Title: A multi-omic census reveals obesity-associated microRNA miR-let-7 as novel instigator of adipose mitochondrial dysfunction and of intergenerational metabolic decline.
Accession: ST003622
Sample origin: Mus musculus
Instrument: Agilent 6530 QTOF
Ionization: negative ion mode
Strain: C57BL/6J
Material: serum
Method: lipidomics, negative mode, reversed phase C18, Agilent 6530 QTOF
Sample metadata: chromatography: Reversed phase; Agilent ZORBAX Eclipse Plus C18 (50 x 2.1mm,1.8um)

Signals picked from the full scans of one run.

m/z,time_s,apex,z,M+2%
958.977,851,1.8e3,-,-
1031.009,852,1.4e3,-,-
212.099,852,1.1e3,-,-
311.165,852,1.7e3,-,-
449.026,852,1.4e3,-,-
352.215,852,1.4e3,-,-
102.936,852,1.2e3,-,-
353.206,853,1.2e3,-,-
1111.018,853,1.2e3,-,-
745.032,854,1.7e3,-,-
856.005,854,1.2e3,-,-
270.090,854,1.3e3,-,-
483.133,854,1.1e3,-,-
1080.984,855,1.2e3,-,-
199.057,855,1.1e3,-,-
657.023,855,1.1e3,-,-
341.109,855,1.7e3,-,-
265.149,855,1.7e3,-,-
422.134,855,1.4e3,-,-
531.018,856,1.3e3,-,-
363.141,856,1.2e3,-,-
706.974,856,1.1e3,-,-
365.031,857,2.7e3,-,-
319.233,857,1.4e3,-,-
169.064,857,1.3e3,-,-
997.013,858,1.6e3,-,-
580.023,858,1.1e3,-,-
1176.994,858,1.1e3,-,-
101.000,858,2.7e3,-,-
627.219,858,1.1e3,-,-
486.007,858,1.1e3,-,-
1012.992,859,1.4e3,-,-
203.033,859,1.8e3,-,-
217.122,859,1.6e3,-,-
939.005,859,1.4e3,-,-
889.002,859,1.1e3,-,-
529.004,860,2.6e3,-,-
1340.995,860,1.3e3,-,-
139.010,860,1.2e3,-,-
613.010,861,1.6e3,-,-
363.985,861,1.3e3,-,-
448.029,861,1.2e3,-,-
128.034,861,1.1e3,-,-
385.000,861,1.4e3,-,-
793.018,861,1.3e3,-,-
179.056,861,1.3e3,-,-
611.005,862,3.0e3,-,-
695.017,862,1.6e3,-,-
301.008,862,1.6e3,-,-
181.070,862,1.2e3,-,-
239.000,862,1.3e3,-,-
423.124,863,1.3e3,-,-
531.016,863,1.2e3,-,-
195.081,863,1.1e3,-,-
233.029,864,1.6e3,-,-
373.199,864,1.3e3,-,-
545.199,864,1.1e3,-,-
611.010,864,2.4e3,-,-
311.163,864,1.5e3,-,-
289.020,864,1.4e3,-,-
394.977,864,1.1e3,-,-
449.028,865,1.5e3,-,-
370.011,865,1.4e3,-,-
181.066,865,1.1e3,-,-
547.021,866,1.3e3,-,-
732.017,866,1.1e3,-,-
289.015,866,1.5e3,-,-
241.092,867,1.3e3,-,-
294.178,867,1.1e3,-,-
568.997,867,1.3e3,-,-
226.980,867,1.5e3,-,-
